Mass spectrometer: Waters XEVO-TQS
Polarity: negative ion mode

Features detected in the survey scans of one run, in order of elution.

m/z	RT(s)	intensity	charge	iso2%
136.104	416	1.1e6	-	-
158.896	419	1.7e6	-	-
451.262	419	1.7e6	-	-
200.765	419	1.5e6	-	-
95.320	419	1.2e6	-	-
450.814	419	1.2e6	-	-
146.987	419	1.2e6	-	-
208.768	422	1.6e6	-	-
159.088	422	1.6e6	-	-
217.283	422	1.6e6	-	-
237.193	422	1.3e6	-	-
76.753	422	1.3e6	-	-
216.514	422	1.1e6	-	-
119.265	424	1.5e6	-	-
478.147	424	1.5e6	-	-
146.795	424	1.2e6	-	-
127.717	424	8.8e5	-	-
237.129	430	1.7e6	-	-
238.985	430	1.7e6	-	-
237.705	430	1.3e6	-	-
160.752	430	1.1e6	-	-
202.878	432	1.7e6	-	-
241.162	435	1.7e6	-	-
160.816	435	1.6e6	-	-
237.449	435	1.1e6	-	-
242.762	437	1.7e6	-	-
154.990	437	1.7e6	-	-
236.937	437	1.7e6	-	-
134.695	437	1.7e6	-	-
234.824	437	1.5e6	-	-
311.710	437	1.5e6	-	-
311.326	437	1.3e6	-	-
135.975	437	1.3e6	-	-
236.873	437	1.2e6	-	-
134.567	437	1.2e6	-	-
234.632	437	1.1e6	-	-
227.014	437	1.1e6	-	-
200.829	440	1.7e6	-	-
237.513	440	1.7e6	-	-
135.143	440	1.6e6	-	-
292.889	440	1.3e6	-	-
238.601	440	1.3e6	-	-
236.745	440	1.2e6	-	-
478.403	440	1.1e6	-	-
185.208	440	1.0e6	-	-
134.823	443	1.6e6	-	-
266.833	443	1.5e6	-	-
235.016	443	1.4e6	-	-
282.646	443	1.3e6	-	-
236.617	443	1.2e6	-	-
209.152	445	1.6e6	-	-
201.086	445	1.4e6	-	-
121.378	445	7.5e5	-	-
134.887	448	1.7e6	-	-
232.775	448	1.6e6	-	-
157.039	448	1.6e6	-	-
118.753	448	1.5e6	-	-
235.080	448	1.4e6	-	-
210.881	448	1.3e6	-	-
151.341	448	1.3e6	-	-
216.514	451	1.4e6	-	-
128.101	453	1.7e6	-	-
197.116	453	1.4e6	-	-
238.857	453	1.3e6	-	-
140.585	456	1.6e6	-	-
283.478	456	1.5e6	-	-
200.894	456	1.5e6	-	-
179.831	456	1.2e6	-	-
214.722	456	1.2e6	-	-
201.022	456	1.1e6	-	-
173.300	456	8.7e5	-	-
123.939	456	7.9e5	-	-
217.347	459	1.5e6	-	-
137.192	459	1.5e6	-	-
232.711	459	1.5e6	-	-
123.683	459	1.4e6	-	-
124.003	459	1.4e6	-	-
123.811	459	1.3e6	-	-
292.889	459	1.2e6	-	-
158.768	459	1.0e6	-	-
232.839	461	1.5e6	-	-
118.689	461	1.1e6	-	-
155.182	464	1.2e6	-	-
180.279	464	1.0e6	-	-
136.744	466	1.6e6	-	-
312.350	466	1.2e6	-	-
118.625	466	1.1e6	-	-
156.783	466	9.4e5	-	-
450.942	466	9.4e5	-	-
210.561	469	1.6e6	-	-
308.701	469	1.6e6	-	-
211.073	469	1.6e6	-	-
238.729	469	1.5e6	-	-
184.760	469	1.5e6	-	-
211.009	469	1.5e6	-	-
116.512	469	1.4e6	-	-
309.277	469	1.4e6	-	-
237.001	469	1.4e6	-	-
256.142	469	1.3e6	-	-
175.157	469	1.3e6	-	-
210.689	472	1.7e6	-	-
450.494	472	1.7e6	-	-
97.049	472	1.6e6	-	-
155.054	472	1.6e6	-	-
76.625	472	1.6e6	-	-
195.260	472	1.4e6	-	-
214.850	472	1.2e6	-	-
117.281	472	1.2e6	-	-
134.887	474	1.7e6	-	-
135.143	474	1.6e6	-	-
266.577	474	1.5e6	-	-
447.421	477	1.6e6	-	-
293.081	477	1.5e6	-	-
264.593	477	1.1e6	-	-
292.761	480	1.4e6	-	-
136.616	480	1.0e6	-	-
216.450	482	1.2e6	-	-
250.637	485	8.7e5	-	-
154.798	487	1.3e6	-	-
294.937	487	1.1e6	-	-
96.793	487	1.0e6	-	-
184.952	490	1.5e6	-	-
267.154	490	1.4e6	-	-
78.482	490	1.4e6	-	-
201.022	490	1.3e6	-	-
528.012	493	1.4e6	-	-
184.696	493	1.3e6	-	-
179.511	493	1.2e6	-	-
227.078	493	1.2e6	-	-
310.621	493	1.1e6	-	-
240.586	495	1.5e6	-	-
180.855	495	1.5e6	-	-
154.670	495	1.5e6	-	-
293.017	495	1.4e6	-	-
527.692	495	1.4e6	-	-
238.921	495	1.2e6	-	-
236.873	498	1.7e6	-	-
216.514	501	1.7e6	-	-
194.299	501	1.6e6	-	-
110.878	501	1.6e6	-	-
114.464	501	1.3e6	-	-
121.250	501	1.3e6	-	-
175.029	503	1.7e6	-	-
210.817	503	1.6e6	-	-
295.065	503	1.4e6	-	-
191.803	503	1.2e6	-	-
58.442	506	1.2e6	-	-
450.750	506	1.1e6	-	-
150.509	509	1.7e6	-	-
195.644	509	1.6e6	-	-
134.567	509	1.4e6	-	-
140.585	509	1.3e6	-	-
293.337	509	1.2e6	-	-
79.058	511	1.6e6	-	-
134.631	511	1.5e6	-	-
96.985	511	1.3e6	-	-
136.552	511	1.0e6	-	-
94.424	514	1.7e6	-	-
254.606	514	1.6e6	-	-
268.946	514	1.2e6	-	-
240.714	514	1.0e6	-	-
120.674	516	1.6e6	-	-
184.632	516	1.6e6	-	-
268.882	516	1.2e6	-	-
127.717	516	1.2e6	-	-
240.650	516	1.2e6	-	-
286.807	516	1.2e6	-	-
250.957	516	1.0e6	-	-
116.448	519	1.7e6	-	-
174.773	519	1.4e6	-	-
78.994	519	1.1e6	-	-
110.942	522	1.6e6	-	-
250.637	522	1.2e6	-	-
185.080	522	1.1e6	-	-
253.069	524	1.5e6	-	-
250.573	524	1.4e6	-	-
154.414	524	9.0e5	-	-
120.802	527	1.3e6	-	-
210.753	527	1.3e6	-	-
174.581	527	8.3e5	-	-
134.695	530	1.7e6	-	-
241.226	530	1.5e6	-	-
292.889	530	1.5e6	-	-
78.674	530	1.2e6	-	-
127.973	530	1.1e6	-	-
111.198	532	1.4e6	-	-
256.975	532	1.4e6	-	-
264.529	532	1.2e6	-	-
185.208	532	1.1e6	-	-
252.941	532	9.8e5	-	-
120.738	535	1.6e6	-	-
292.825	535	1.5e6	-	-
196.028	535	1.3e6	-	-
265.489	535	1.2e6	-	-
111.134	535	1.1e6	-	-
233.160	538	1.7e6	-	-
234.696	538	1.5e6	-	-
255.630	538	1.3e6	-	-
172.404	540	1.6e6	-	-
136.744	540	1.6e6	-	-
